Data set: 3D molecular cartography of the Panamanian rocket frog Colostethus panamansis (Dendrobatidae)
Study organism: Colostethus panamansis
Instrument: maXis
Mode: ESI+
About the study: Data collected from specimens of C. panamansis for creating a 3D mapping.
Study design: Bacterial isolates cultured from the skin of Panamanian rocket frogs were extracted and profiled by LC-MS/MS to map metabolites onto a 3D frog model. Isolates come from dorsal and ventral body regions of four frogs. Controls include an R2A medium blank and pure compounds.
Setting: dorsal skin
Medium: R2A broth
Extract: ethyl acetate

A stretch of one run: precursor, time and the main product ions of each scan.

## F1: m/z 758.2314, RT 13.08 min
149.045;22
167.055;44
221.082;11
225.036;15
226.045;7
239.094;50
240.099;8
281.050;15
282.046;9
299.061;100
300.055;12
301.059;8
341.015;15
355.070;33
359.028;65
360.025;16
415.036;32
416.033;9
429.089;30
430.093;7
503.115;12
504.110;9

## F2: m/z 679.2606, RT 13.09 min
106.971;6
117.093;8
122.063;5
132.088;5
217.104;5
283.268;5
337.102;29
338.107;6
339.056;5
365.135;100
365.194;7
366.097;8
366.142;20
367.138;6
371.172;6
495.272;16
551.318;9
607.390;16
608.392;8
625.357;6
664.457;8
677.499;7

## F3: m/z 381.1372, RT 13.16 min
112.094;34
120.083;34
126.087;22
133.103;21
168.102;32
169.056;25
180.099;30
196.081;20
223.090;27
234.111;43
235.148;20
236.134;33
263.141;40
264.176;21
279.169;34
285.971;23
291.174;63
292.173;20
295.154;48
303.155;22
336.228;100
379.180;40

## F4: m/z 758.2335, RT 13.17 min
149.043;16
167.056;46
221.082;16
225.042;42
239.094;55
281.051;23
299.061;100
300.061;17
301.061;19
341.020;16
355.069;53
356.072;15
359.030;79
360.029;22
361.024;13
415.039;32
416.038;17
429.091;25
430.084;15
503.107;29
504.106;17
505.106;12

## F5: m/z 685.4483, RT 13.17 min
117.093;5
133.078;4
174.052;5
195.095;4
197.047;4
218.170;5
219.022;5
223.063;9
225.045;4
233.080;4
243.136;5
309.281;5
323.297;12
365.141;5
416.257;4
417.269;4
429.103;4
509.386;4
516.289;4
682.287;5
683.477;4
685.439;100

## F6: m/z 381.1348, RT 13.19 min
112.081;7
121.062;5
126.087;9
138.086;6
149.066;5
179.072;7
193.134;5
206.112;4
209.082;9
221.087;6
225.083;6
225.151;8
234.117;21
279.166;4
291.169;24
293.143;8
321.136;7
324.011;6
334.213;5
336.228;25
379.218;5
381.131;100

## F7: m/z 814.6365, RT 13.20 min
111.114;34
133.086;100
145.071;12
177.112;66
219.119;18
262.250;23
280.258;16
335.268;13
339.330;25
353.221;12
383.356;15
547.327;22
548.347;13
572.550;15
636.593;38
637.573;14
754.592;15
786.053;16
786.546;15
797.597;19
798.602;15
814.631;93

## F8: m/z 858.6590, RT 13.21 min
115.112;26
117.092;14
133.088;100
135.076;11
173.151;10
175.134;11
177.112;76
221.140;15
309.129;10
309.189;10
324.294;11
339.323;15
340.333;13
340.396;10
372.221;10
383.351;11
563.394;11
591.350;15
793.596;18
841.620;52
842.628;16
858.649;84

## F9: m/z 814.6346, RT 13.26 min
97.102;18
123.116;5
133.086;100
134.087;12
161.115;5
177.112;41
178.113;9
193.195;5
219.115;6
221.134;9
239.151;7
283.166;10
295.303;7
328.212;6
339.317;13
353.218;6
547.325;5
636.589;7
785.574;6
797.586;20
798.610;11
812.615;8

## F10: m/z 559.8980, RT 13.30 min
131.071;18
133.087;100
134.088;16
144.077;37
166.091;25
175.094;12
177.114;72
210.116;17
221.136;35
237.115;16
283.171;22
333.190;17
365.147;12
377.215;34
393.205;20
419.228;13
421.231;22
463.256;15
525.288;11
531.353;19
556.438;23
557.443;28

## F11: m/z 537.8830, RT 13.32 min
111.116;37
124.081;58
133.086;100
144.073;38
166.101;43
177.119;44
179.103;43
181.081;56
221.144;41
239.136;32
249.105;60
282.273;86
313.305;47
333.182;67
336.185;33
337.107;34
373.200;31
375.190;35
377.217;52
399.277;35
509.341;42
535.269;33

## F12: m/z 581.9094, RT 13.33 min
102.074;17
124.077;27
133.087;100
144.080;45
175.100;24
177.090;19
177.113;73
188.107;30
199.112;25
221.137;49
283.185;20
289.176;20
309.198;20
333.183;26
337.112;19
375.184;29
399.289;18
499.361;27
569.302;21
579.208;23
579.385;25
579.505;20

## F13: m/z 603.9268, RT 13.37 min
111.074;22
117.094;21
133.086;100
166.087;36
177.113;55
179.069;21
183.110;19
225.250;22
276.154;27
283.173;49
313.310;28
334.193;18
337.102;37
419.224;29
421.232;20
427.294;20
463.244;21
551.303;35
600.430;22
600.473;27
601.482;32
601.518;52

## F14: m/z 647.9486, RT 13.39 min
117.090;10
133.087;41
144.079;15
166.095;13
177.111;26
188.102;17
221.143;8
225.254;15
283.173;14
289.160;8
309.278;11
331.158;8
333.191;13
337.103;100
338.102;14
353.219;9
375.169;7
377.213;13
413.287;13
421.241;13
644.486;8
646.440;14

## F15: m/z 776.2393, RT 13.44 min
167.057;9
223.064;29
224.063;7
225.045;13
281.051;10
285.010;21
297.080;12
299.062;51
300.062;11
303.021;6
355.071;100
356.070;32
357.067;18
359.030;44
360.028;11
361.032;7
371.100;29
372.101;8
373.086;12
429.089;23
430.087;7
445.120;11

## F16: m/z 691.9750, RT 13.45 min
117.089;34
133.087;77
144.081;37
161.119;24
166.092;70
177.111;100
210.112;25
221.139;66
233.171;21
283.176;44
283.264;26
311.296;48
313.307;32
327.203;28
339.327;22
377.220;44
421.244;39
567.275;23
683.960;27
689.045;24
689.454;23
689.495;24

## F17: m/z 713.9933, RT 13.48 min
97.102;19
123.089;20
133.083;100
144.076;45
147.000;23
161.113;19
166.089;40
177.111;84
221.138;72
232.128;46
243.129;21
252.166;27
283.169;19
283.263;24
307.114;19
311.293;21
377.219;50
501.321;20
686.989;22
688.491;25
712.424;20
713.985;21

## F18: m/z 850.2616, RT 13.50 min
223.063;25
225.042;13
239.094;8
281.051;12
285.009;12
286.011;11
297.084;9
299.062;49
300.064;11
355.071;100
356.070;32
357.068;19
359.030;33
371.102;32
373.094;21
374.080;8
429.085;25
430.093;14
445.124;8
792.599;20
793.607;14
794.612;10

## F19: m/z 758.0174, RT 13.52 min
117.092;43
127.149;25
133.085;100
157.120;25
175.097;38
177.113;43
178.116;27
188.100;32
199.126;19
221.139;31
239.147;18
283.176;22
309.190;31
313.309;30
322.244;25
366.268;20
377.225;20
421.255;23
755.019;20
756.033;21
756.495;54
758.011;38

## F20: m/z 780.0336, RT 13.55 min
115.114;28
117.089;52
133.085;100
144.078;29
173.155;69
177.112;71
221.133;36
223.066;27
283.177;24
299.067;23
311.293;31
313.314;36
327.204;25
333.182;26
337.111;28
355.071;37
371.230;39
422.244;25
446.121;23
776.602;25
777.465;23
777.598;61

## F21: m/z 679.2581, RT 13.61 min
225.080;5
230.178;5
237.102;6
271.120;4
315.159;4
337.104;43
359.021;4
365.135;100
366.139;16
367.146;5
429.094;5
439.203;7
495.272;14
496.271;7
551.328;17
591.368;5
607.402;10
608.399;7
663.439;4
677.427;6
677.475;5
679.257;5

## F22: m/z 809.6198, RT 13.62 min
99.087;11
115.112;28
117.092;30
173.154;100
174.157;9
175.133;25
185.128;23
214.158;17
217.041;10
231.197;58
233.173;28
243.172;15
289.240;18
291.213;10
311.219;15
347.279;11
365.135;10
463.366;13
482.389;11
782.517;11
805.513;9
807.572;25

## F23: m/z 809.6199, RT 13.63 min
115.075;27
115.113;35
117.092;59
173.155;100
174.157;17
175.132;35
176.136;12
185.136;12
214.157;27
231.196;50
233.178;31
289.243;17
290.225;12
291.210;15
369.263;15
429.282;14
465.352;13
782.489;14
782.980;11
807.091;14
807.585;20
809.610;27

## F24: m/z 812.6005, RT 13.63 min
97.102;10
115.110;20
117.093;44
173.153;100
175.135;21
185.137;30
203.162;12
214.153;22
231.194;63
233.146;13
233.173;49
289.240;26
422.342;10
445.303;14
487.333;10
540.413;12
541.418;11
782.993;13
785.011;9
809.603;24
810.125;10
810.608;14

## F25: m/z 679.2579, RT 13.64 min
149.040;4
175.116;4
177.107;4
239.093;5
243.098;5
267.117;5
337.105;53
338.110;8
339.107;4
359.119;4
365.137;100
366.140;13
371.253;4
495.262;20
496.262;6
551.328;17
563.267;4
591.275;5
607.400;10
663.457;6
677.429;5
677.493;7

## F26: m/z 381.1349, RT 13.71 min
150.063;47
159.083;40
163.117;40
174.102;55
178.083;72
179.095;40
181.075;45
193.088;46
208.099;46
234.106;78
237.110;47
243.140;62
263.117;75
265.155;67
279.175;79
280.167;41
291.172;100
306.193;46
322.133;43
323.145;49
336.223;85
378.197;43

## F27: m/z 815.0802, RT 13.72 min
115.109;10
157.119;8
173.152;40
174.157;5
185.135;17
214.154;13
231.192;11
232.198;4
243.180;6
255.156;10
289.234;4
295.159;4
332.235;4
347.271;4
372.243;4
427.293;5
543.386;4
737.499;4
812.099;9
812.589;13
813.090;6
815.069;100

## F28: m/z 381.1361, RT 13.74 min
101.078;6
107.046;5
112.083;5
154.090;6
166.066;5
175.089;6
193.095;6
194.129;6
208.102;7
233.128;7
233.187;5
235.135;6
261.141;9
279.177;13
291.162;9
292.174;7
303.157;5
320.157;6
336.236;10
345.129;5
379.267;6
381.132;100

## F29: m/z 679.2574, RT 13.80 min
153.092;4
169.045;4
181.078;5
209.079;4
233.073;4
291.154;4
337.103;56
338.104;15
365.134;100
366.139;18
495.220;4
495.262;18
496.248;4
551.321;12
591.277;7
607.356;6
607.381;6
663.442;8
664.459;4
677.392;4
677.488;4
677.565;5

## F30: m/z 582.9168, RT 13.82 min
101.058;57
178.112;48
181.083;100
209.114;44
254.140;49
256.807;43
264.055;44
267.021;55
289.108;45
313.308;44
325.298;46
327.208;51
329.123;48
329.232;53
337.104;54
368.228;43
371.231;96
377.209;46
381.186;45
467.256;69
470.196;58
515.256;43

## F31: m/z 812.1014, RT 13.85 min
115.073;6
115.112;18
117.089;34
173.153;100
174.156;10
175.130;16
185.134;25
214.155;28
231.195;33
232.201;10
233.173;14
272.193;6
289.241;12
291.214;6
298.744;7
301.219;9
307.243;11
349.261;6
371.245;8
429.281;6
485.344;6
487.319;6

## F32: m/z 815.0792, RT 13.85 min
115.112;14
117.093;7
157.118;3
173.151;41
174.157;8
185.136;9
214.157;17
231.194;17
233.172;5
243.175;5
289.242;4
291.216;4
311.213;3
347.280;6
371.243;7
429.277;7
501.339;4
805.092;4
812.097;12
812.606;19
813.089;4
815.071;100

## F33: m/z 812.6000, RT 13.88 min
101.097;11
115.114;29
117.089;19
173.154;100
174.152;18
175.132;12
185.137;18
200.121;9
214.149;19
231.197;26
233.158;13
233.179;17
243.167;12
255.159;8
289.238;12
301.230;10
307.254;15
347.262;10
349.257;8
737.512;9
810.092;11
812.600;29

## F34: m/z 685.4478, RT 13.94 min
115.103;54
124.092;54
163.115;39
181.082;45
183.102;41
234.092;47
239.121;40
245.175;48
284.259;50
287.171;43
306.221;40
337.105;51
359.030;57
369.188;59
371.246;51
457.293;65
537.162;44
553.347;43
618.717;53
629.457;47
682.275;100
683.508;77

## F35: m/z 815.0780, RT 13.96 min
115.108;5
139.076;5
173.153;27
174.162;7
185.134;12
203.128;5
214.154;6
226.955;4
231.194;11
232.199;4
233.172;5
243.179;6
256.158;5
256.823;5
272.695;4
311.224;4
487.325;6
812.079;5
812.606;10
813.086;8
813.566;4
815.069;100

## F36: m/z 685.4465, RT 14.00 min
106.077;7
131.002;10
132.989;7
135.015;7
167.060;8
201.126;7
213.085;9
223.093;7
226.948;7
251.026;8
340.109;7
344.977;8
352.118;7
353.054;10
354.859;8
425.175;8
481.216;7
564.687;9
571.373;8
646.726;8
682.313;7
685.439;100

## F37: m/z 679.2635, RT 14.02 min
216.920;8
218.917;8
226.953;9
274.819;5
282.051;6
337.102;41
338.107;10
357.153;6
365.131;100
366.149;15
367.142;6
438.204;5
485.355;5
495.267;14
496.249;5
551.332;9
553.428;6
608.333;5
663.443;6
676.971;5
677.424;10
677.469;7

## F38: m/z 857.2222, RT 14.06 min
124.083;7
210.991;6
214.154;6
216.919;14
218.937;7
223.061;8
226.954;15
231.201;11
297.130;7
308.993;6
312.032;6
321.970;6
360.067;6
373.110;7
374.098;9
388.072;7
402.829;6
410.008;6
431.086;7
545.364;6
647.041;7
855.207;100

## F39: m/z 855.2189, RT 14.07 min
149.049;7
207.122;7
225.046;8
226.055;8
287.000;7
299.051;13
300.064;8
301.056;10
311.045;6
323.297;9
352.898;8
355.072;15
356.069;17
357.064;12
358.070;6
359.025;9
361.033;7
373.081;12
420.881;9
431.094;9
452.755;6
855.208;100

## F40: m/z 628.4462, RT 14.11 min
133.090;14
158.963;48
160.037;9
175.037;12
216.923;56
217.096;12
218.922;46
226.951;100
239.094;9
251.029;11
278.207;11
331.170;12
337.121;13
354.891;22
420.884;15
422.881;16
427.152;9
429.273;12
429.327;9
603.041;15
613.544;10
626.440;13

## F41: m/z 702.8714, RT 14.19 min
158.965;24
226.952;100
294.938;3
362.926;17
430.911;9

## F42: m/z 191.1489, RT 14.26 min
105.073;15
112.071;10
112.093;10
118.073;9
121.065;26
123.080;13
126.091;100
129.103;13
135.077;8
141.079;11
146.089;45
148.078;12
149.054;16
150.093;16
163.102;12
164.075;22
165.025;8
166.082;16
169.115;9
178.128;17
180.094;20
181.134;9

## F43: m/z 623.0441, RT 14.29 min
125.994;5
269.940;7
329.941;6
331.957;15
351.957;6
353.950;6
373.953;5
393.974;22
395.969;8
413.974;16
415.975;14
416.980;9
455.984;18
456.987;5
475.999;13
477.989;34
478.988;7
540.007;100
541.010;10
558.016;27
559.018;8
620.384;5

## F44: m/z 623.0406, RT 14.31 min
125.992;6
245.936;4
248.975;4
274.930;4
289.941;8
292.926;4
331.951;9
349.961;6
351.958;13
373.964;7
393.971;19
395.971;4
413.979;18
415.976;14
455.984;23
457.977;4
475.993;22
477.990;36
478.985;4
540.004;100
541.005;8
558.013;29

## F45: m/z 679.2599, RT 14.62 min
153.007;6
172.021;5
226.120;6
243.110;5
284.027;6
337.109;41
338.107;6
365.136;100
365.193;6
366.142;18
371.141;5
381.297;5
438.878;5
446.931;5
460.915;6
508.897;6
524.116;5
526.285;5
534.822;6
535.795;5
600.973;5
626.812;5

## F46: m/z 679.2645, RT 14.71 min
143.956;7
263.036;6
300.918;5
337.107;30
338.108;13
365.136;100
365.216;5
366.134;23
367.137;5
376.754;6
393.326;5
404.807;6
419.119;6
427.744;5
449.423;8
452.914;6
507.666;6
512.295;8
524.356;7
532.859;6
538.861;6
606.308;5

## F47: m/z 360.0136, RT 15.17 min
95.086;6
105.034;83
118.036;6
118.981;7
149.057;9
163.077;100
164.079;9
201.053;7
203.982;7
211.085;6
226.942;7
232.977;6
250.162;7
261.092;6
290.103;8
290.979;7
298.932;6
299.928;7
301.091;7
305.325;6
339.759;6
357.268;6

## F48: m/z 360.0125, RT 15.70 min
105.033;24
107.040;4
120.972;4
138.985;3
149.056;6
163.074;100
164.079;10
209.936;3
212.872;4
241.960;4
242.956;4
262.913;4
272.912;4
277.983;4
290.861;4
290.985;4
299.331;4
306.996;3
312.188;3
319.010;4
330.219;3
349.363;5

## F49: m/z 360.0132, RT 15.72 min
105.035;29
149.061;8
156.997;4
162.108;4
163.076;100
164.079;27
237.968;3
274.190;5
285.020;4
319.993;3
325.942;4
328.890;5
330.008;5
331.210;3
333.897;4
341.862;4
344.392;3

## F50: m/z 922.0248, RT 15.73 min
174.037;32
223.070;25
326.972;33
337.110;42
338.128;27
617.778;28
622.032;100
676.627;28
700.825;27
714.636;27
718.683;25
760.691;29
812.596;35
814.517;28
861.857;28

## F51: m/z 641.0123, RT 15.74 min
233.936;21
276.180;19
299.174;20
337.093;24
338.115;29
339.976;22
445.778;18
456.988;24
474.104;21
500.817;20
501.040;22
511.948;28
514.823;19
527.810;19
538.014;20
557.719;18
602.023;100

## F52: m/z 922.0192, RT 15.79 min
367.789;6
438.879;6
483.924;5
590.939;5
622.020;12
622.647;5
630.784;5
644.010;10
698.739;6
854.581;5
922.011;100

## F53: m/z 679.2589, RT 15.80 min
241.923;5
244.103;6
276.994;5
300.979;6
304.874;5
315.221;5
337.109;48
337.162;7
338.100;5
365.137;100
366.139;10
367.151;6
373.086;6
395.363;6
400.911;6
488.198;6
517.983;7
537.753;6
537.897;6
602.013;7
622.030;16
651.001;6

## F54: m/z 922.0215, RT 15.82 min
132.988;100
232.001;62
302.151;56
313.114;53
337.102;98
405.462;57
507.946;53
522.899;49
589.406;70
622.018;66
644.006;67
657.999;50
693.620;47
736.645;47
801.132;50
833.617;52
850.865;52
852.665;80

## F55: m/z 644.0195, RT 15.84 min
105.033;4
149.056;10
286.025;5
343.067;4
360.380;6
383.877;7
388.833;5
419.745;5
436.005;4
436.087;5
441.022;4
501.693;5
507.406;5
520.845;4
521.999;11
578.010;5
585.772;4
602.029;18
618.070;5
644.014;100

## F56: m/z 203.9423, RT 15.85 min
131.030;6
147.087;9
149.909;10
150.937;8
159.969;8
160.914;12
162.170;9
165.900;7
167.917;13
167.951;6
168.918;6
169.925;7
177.911;15
178.914;6
180.052;7
183.911;7
185.039;6
185.926;19
187.938;6
188.974;9
203.939;100

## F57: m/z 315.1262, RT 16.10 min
95.086;3
105.034;35
149.060;100
150.065;16
179.109;4
183.104;4
212.125;4
214.901;3
221.121;3
228.873;3
230.887;3
233.845;3
246.920;3
252.918;4
269.875;4
287.894;4
296.968;3

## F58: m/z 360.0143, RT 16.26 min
100.075;3
105.036;55
106.033;3
149.054;9
163.077;100
164.073;3
165.083;5
170.976;3
223.130;4
227.924;5
245.876;4
277.068;3
297.989;6
300.877;3
305.891;3
306.909;4
309.993;4
317.835;3
331.348;4
352.854;3
357.250;3

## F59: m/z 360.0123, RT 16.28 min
105.035;47
106.039;9
149.061;17
150.054;5
163.075;100
164.078;7
199.078;5
207.137;3
227.057;4
232.928;3
243.912;3
247.995;4
264.858;4
271.086;4
273.012;3
292.013;3
305.898;4
318.988;4
328.398;4
344.847;3
357.228;3

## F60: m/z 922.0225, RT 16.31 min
148.937;5
523.746;5
526.544;5
622.044;12
644.013;11
655.308;7
757.502;5
761.974;6
841.804;5
922.013;100

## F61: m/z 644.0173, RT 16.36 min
149.057;13
199.014;5
212.889;7
245.931;5
257.958;5
271.013;5
271.980;5
308.998;6
315.115;7
338.100;7
371.082;5
397.004;6
399.076;5
422.868;5
445.785;8
483.008;6
528.807;5
602.026;21
616.733;6
622.038;7
623.630;5
644.012;100

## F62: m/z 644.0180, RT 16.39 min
149.062;18
230.931;5
244.899;7
283.978;6
291.964;6
337.103;10
371.975;6
381.094;6
385.927;6
392.982;6
395.156;5
420.953;5
429.696;6
429.747;6
461.001;6
486.906;6
501.996;5
538.728;6
546.815;6
548.048;8
602.023;11
644.017;100

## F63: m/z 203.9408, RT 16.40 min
116.066;6
147.911;6
147.976;5
149.908;14
150.906;6
150.923;5
154.962;7
156.972;5
160.031;5
166.949;9
167.916;19
169.915;7
170.942;9
177.897;4
184.959;15
185.928;16
186.053;10
186.937;5
187.927;6
203.937;100
